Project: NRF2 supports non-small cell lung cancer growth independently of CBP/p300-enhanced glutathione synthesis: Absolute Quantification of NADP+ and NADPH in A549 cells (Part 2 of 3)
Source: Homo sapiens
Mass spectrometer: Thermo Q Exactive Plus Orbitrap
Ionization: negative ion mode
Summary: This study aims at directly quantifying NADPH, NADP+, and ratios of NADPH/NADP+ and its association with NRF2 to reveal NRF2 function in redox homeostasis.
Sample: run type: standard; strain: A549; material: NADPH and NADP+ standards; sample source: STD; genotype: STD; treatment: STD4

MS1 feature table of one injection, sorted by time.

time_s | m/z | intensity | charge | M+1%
607 | 94.981 | 1.1e6 | - | -
608 | 141.023 | 2.1e5 | - | -
608 | 76.970 | 3.3e5 | - | -
608 | 68.996 | 1.3e5 | - | -
608 | 172.965 | 5.5e4 | - | -
609 | 216.983 | 4.3e4 | - | -
609 | 73.030 | 4.1e5 | - | -
609 | 172.952 | 6.8e4 | - | -
610 | 94.981 | 1.1e6 | - | -
610 | 175.043 | 1.0e6 | - | -
610 | 132.982 | 4.7e5 | 1 | 2
610 | 73.030 | 3.8e5 | - | -
610 | 172.966 | 6.4e4 | - | -
610 | 156.944 | 9.9e5 | - | -
611 | 119.035 | 3.0e4 | - | -
611 | 156.944 | 9.4e5 | - | -
611 | 217.023 | 4.5e4 | - | -
611 | 141.028 | 4.3e4 | - | -
611 | 232.937 | 2.6e4 | - | -
612 | 173.962 | 3.3e4 | - | -
612 | 73.030 | 4.1e5 | - | -
613 | 141.012 | 3.1e5 | - | -
613 | 89.025 | 1.6e5 | - | -
613 | 172.950 | 7.6e4 | - | -
614 | 94.981 | 1.1e6 | - | -
614 | 73.030 | 4.1e5 | - | -
614 | 76.970 | 3.2e5 | - | -
614 | 141.012 | 3.1e5 | - | -
614 | 99.007 | 2.2e5 | - | -
614 | 155.947 | 1.5e6 | - | -
614 | 157.951 | 2.9e4 | - | -
615 | 132.982 | 4.3e5 | - | -
616 | 155.947 | 1.5e6 | - | -
616 | 73.030 | 4.0e5 | - | -
616 | 156.944 | 9.8e5 | - | -
618 | 94.981 | 1.1e6 | - | -
618 | 173.962 | 3.0e4 | - | -
618 | 76.970 | 2.8e5 | - | -
619 | 61.988 | 1.1e6 | - | -
620 | 141.012 | 3.0e5 | - | -
620 | 172.951 | 7.3e4 | - | -
620 | 175.043 | 1.0e6 | - | -
620 | 156.057 | 2.7e5 | - | -
621 | 299.013 | 3.1e4 | - | -
621 | 172.952 | 7.6e4 | - | -
621 | 73.030 | 4.1e5 | - | -
621 | 216.986 | 6.9e4 | - | -
621 | 172.966 | 6.5e4 | - | -
622 | 132.982 | 4.5e5 | - | -
622 | 156.944 | 1.0e6 | - | -
623 | 94.981 | 1.1e6 | - | -
623 | 175.043 | 1.0e6 | - | -
623 | 73.030 | 4.3e5 | - | -
623 | 76.970 | 2.9e5 | - | -
623 | 132.982 | 4.3e5 | - | -
623 | 243.033 | 4.4e4 | - | -
623 | 217.026 | 3.8e4 | - | -
623 | 216.978 | 2.9e4 | - | -
623 | 216.983 | 4.1e4 | - | -
624 | 94.981 | 1.1e6 | - | -
624 | 61.988 | 1.0e6 | - | -
624 | 172.950 | 7.1e4 | - | -
625 | 155.947 | 1.5e6 | - | -
625 | 94.981 | 1.1e6 | - | -
625 | 76.970 | 3.1e5 | - | -
626 | 156.944 | 1.0e6 | - | -
626 | 132.982 | 4.7e5 | - | -
626 | 73.030 | 4.1e5 | - | -
626 | 155.947 | 1.5e6 | - | -
626 | 172.966 | 6.2e4 | - | -
627 | 175.043 | 9.9e5 | - | -
627 | 143.021 | 3.2e5 | - | -
627 | 76.970 | 3.1e5 | - | -
627 | 359.015 | 7.6e4 | - | -
628 | 141.028 | 3.9e4 | - | -
629 | 155.947 | 1.5e6 | - | -
629 | 61.988 | 9.7e5 | - | -
629 | 175.043 | 9.7e5 | - | -
629 | 156.944 | 1.0e6 | - | -
630 | 141.012 | 2.8e5 | - | -
630 | 243.368 | 2.8e4 | - | -
630 | 61.988 | 9.5e5 | - | -
631 | 94.981 | 1.0e6 | - | -
631 | 141.013 | 3.2e5 | - | -
631 | 76.970 | 3.0e5 | - | -
631 | 143.021 | 3.0e5 | - | -
631 | 154.956 | 8.2e4 | - | -
632 | 156.944 | 9.7e5 | - | -
633 | 172.951 | 7.6e4 | - | -
633 | 73.030 | 4.4e5 | - | -
633 | 172.965 | 6.1e4 | - | -
634 | 132.982 | 4.3e5 | - | -
634 | 60.018 | 6.0e4 | - | -
634 | 73.030 | 3.7e5 | - | -
634 | 60.020 | 3.3e4 | - | -
635 | 365.032 | 2.8e4 | - | -
635 | 94.981 | 1.0e6 | - | -
635 | 76.970 | 3.1e5 | - | -
636 | 175.043 | 9.6e5 | - | -
637 | 217.023 | 4.4e4 | - | -
